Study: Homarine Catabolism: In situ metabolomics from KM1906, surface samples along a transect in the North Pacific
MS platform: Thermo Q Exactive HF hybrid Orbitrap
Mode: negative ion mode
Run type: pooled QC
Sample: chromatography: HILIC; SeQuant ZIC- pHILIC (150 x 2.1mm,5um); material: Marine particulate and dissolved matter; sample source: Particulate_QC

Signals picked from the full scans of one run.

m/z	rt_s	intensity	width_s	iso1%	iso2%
99.019	1234	6.7e4	28	-	-
93.017	1234	4.7e4	11	-	-
66.009	1235	1.2e5	10	-	-
65.997	1235	8.1e4	15	-	-
138.066	1235	7.1e4	8	-	-
121.040	1235	6.6e4	13	-	-
114.019	1235	5.8e4	5	-	-
220.945	1236	6.1e4	23	-	-
128.034	1236	3.3e4	6	-	-
108.019	1237	7.5e4	13	-	-
166.952	1237	6.9e4	8	-	-
96.008	1237	6.8e4	23	-	-
137.035	1237	6.7e4	12	-	-
97.040	1237	6.3e4	17	-	-
165.040	1237	6.1e4	14	-	-
123.929	1237	5.2e4	16	-	-
162.067	1237	4.7e4	13	-	-
114.985	1237	4.1e4	6	-	-
76.997	1239	7.6e4	11	-	-
157.011	1239	8.4e4	61	-	-
238.892	1239	7.6e4	43	-	-
151.039	1239	4.7e4	10	-	-
157.086	1239	4.2e4	6	-	-
61.036	1240	6.6e4	8	-	-
117.018	1240	4.8e4	25	-	-
172.007	1240	3.9e4	5	-	-
230.967	1241	7.8e4	10	-	-
196.946	1241	6.2e4	8	-	-
261.913	1241	5.0e4	5	-	-
111.019	1244	6.2e4	5	-	-
61.001	1245	2.2e5	62	-	-
195.947	1245	7.7e4	9	-	-
263.912	1245	7.5e4	7	-	-
187.062	1245	6.7e4	5	-	-
103.039	1245	5.3e4	16	-	-
91.029	1246	3.0e5	9	-	-
108.019	1246	1.1e5	7	-	-
119.024	1246	7.7e4	12	-	-
258.921	1246	6.9e4	14	-	-
61.036	1246	6.3e4	15	-	-
